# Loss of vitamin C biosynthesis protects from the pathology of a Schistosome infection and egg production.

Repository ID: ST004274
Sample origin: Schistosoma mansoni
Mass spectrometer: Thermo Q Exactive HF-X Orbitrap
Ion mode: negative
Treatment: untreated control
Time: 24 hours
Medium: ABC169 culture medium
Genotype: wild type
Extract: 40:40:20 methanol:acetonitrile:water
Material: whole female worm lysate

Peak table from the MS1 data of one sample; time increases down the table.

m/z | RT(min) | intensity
77.819 | 7.42 | 1.5e5
215.092 | 7.44 | 1.3e6
89.037 | 7.44 | 9.7e5
165.059 | 7.44 | 9.3e5
215.028 | 7.44 | 9.3e5
72.993 | 7.44 | 6.3e5
116.035 | 7.44 | 4.8e5
300.491 | 7.44 | 2.9e5
87.363 | 7.44 | 2.0e5
77.830 | 7.44 | 1.6e5
309.171 | 7.44 | 1.2e5
228.064 | 7.46 | 1.1e6
293.010 | 7.46 | 7.3e5
165.015 | 7.46 | 7.2e5
382.136 | 7.46 | 3.7e5
125.024 | 7.46 | 3.3e5
186.017 | 7.46 | 2.9e5
242.085 | 7.46 | 2.2e5
117.056 | 7.46 | 1.8e5
445.082 | 7.46 | 1.7e5
225.396 | 7.48 | 5.1e5
77.040 | 7.48 | 2.8e5
300.120 | 7.48 | 2.0e5
119.011 | 7.48 | 1.8e5
96.922 | 7.50 | 3.4e5
277.086 | 7.50 | 2.5e5
145.056 | 7.50 | 1.8e5
165.033 | 7.50 | 1.6e5
218.078 | 7.52 | 4.5e5
361.007 | 7.52 | 3.4e5
753.234 | 7.52 | 3.0e5
124.009 | 7.52 | 2.1e5
262.976 | 7.52 | 1.9e5
146.025 | 7.52 | 1.8e5
101.026 | 7.52 | 1.5e5
155.037 | 7.52 | 1.3e5
165.058 | 7.54 | 2.0e6
165.022 | 7.54 | 1.1e6
165.024 | 7.54 | 1.1e6
325.125 | 7.54 | 7.6e5
435.173 | 7.54 | 4.8e5
165.026 | 7.54 | 4.0e5
79.957 | 7.54 | 3.9e5
122.024 | 7.54 | 2.3e5
89.040 | 7.54 | 2.3e5
332.147 | 7.54 | 2.1e5
144.066 | 7.54 | 2.0e5
169.098 | 7.54 | 1.9e5
408.162 | 7.54 | 1.9e5
212.075 | 7.54 | 1.8e5
184.061 | 7.54 | 1.4e5
302.136 | 7.55 | 3.5e5
136.863 | 7.55 | 3.4e5
228.051 | 7.55 | 2.4e5
171.066 | 7.55 | 1.9e5
164.981 | 7.57 | 1.3e6
197.808 | 7.57 | 5.8e5
399.144 | 7.57 | 3.9e5
162.839 | 7.57 | 3.4e5
160.842 | 7.57 | 3.3e5
720.060 | 7.57 | 2.9e5
260.979 | 7.57 | 2.2e5
255.159 | 7.57 | 2.0e5
144.992 | 7.57 | 1.8e5
378.098 | 7.57 | 1.6e5
287.089 | 7.57 | 1.5e5
115.004 | 7.57 | 1.3e5
208.935 | 7.59 | 2.1e6
94.925 | 7.59 | 1.9e6
108.902 | 7.59 | 1.1e6
110.899 | 7.59 | 6.8e5
176.056 | 7.59 | 3.5e5
167.837 | 7.59 | 3.5e5
359.157 | 7.59 | 3.4e5
176.826 | 7.59 | 2.1e5
80.917 | 7.59 | 1.9e5
581.231 | 7.59 | 1.5e5
126.019 | 7.59 | 1.4e5
218.103 | 7.59 | 1.4e5
78.919 | 7.59 | 1.2e5
130.957 | 7.61 | 3.2e6
92.928 | 7.61 | 2.3e6
98.967 | 7.61 | 1.8e6
132.954 | 7.61 | 1.3e6
258.921 | 7.61 | 6.3e5
330.919 | 7.61 | 5.1e5
246.057 | 7.61 | 4.4e5
166.039 | 7.61 | 4.2e5
313.113 | 7.61 | 3.9e5
245.089 | 7.61 | 3.1e5
188.068 | 7.61 | 2.9e5
198.954 | 7.61 | 2.7e5
287.054 | 7.61 | 2.4e5
276.932 | 7.61 | 2.3e5
290.088 | 7.61 | 2.0e5
252.942 | 7.61 | 2.0e5
157.062 | 7.61 | 1.8e5
118.969 | 7.61 | 1.8e5
283.191 | 7.61 | 1.8e5
94.030 | 7.61 | 1.6e5
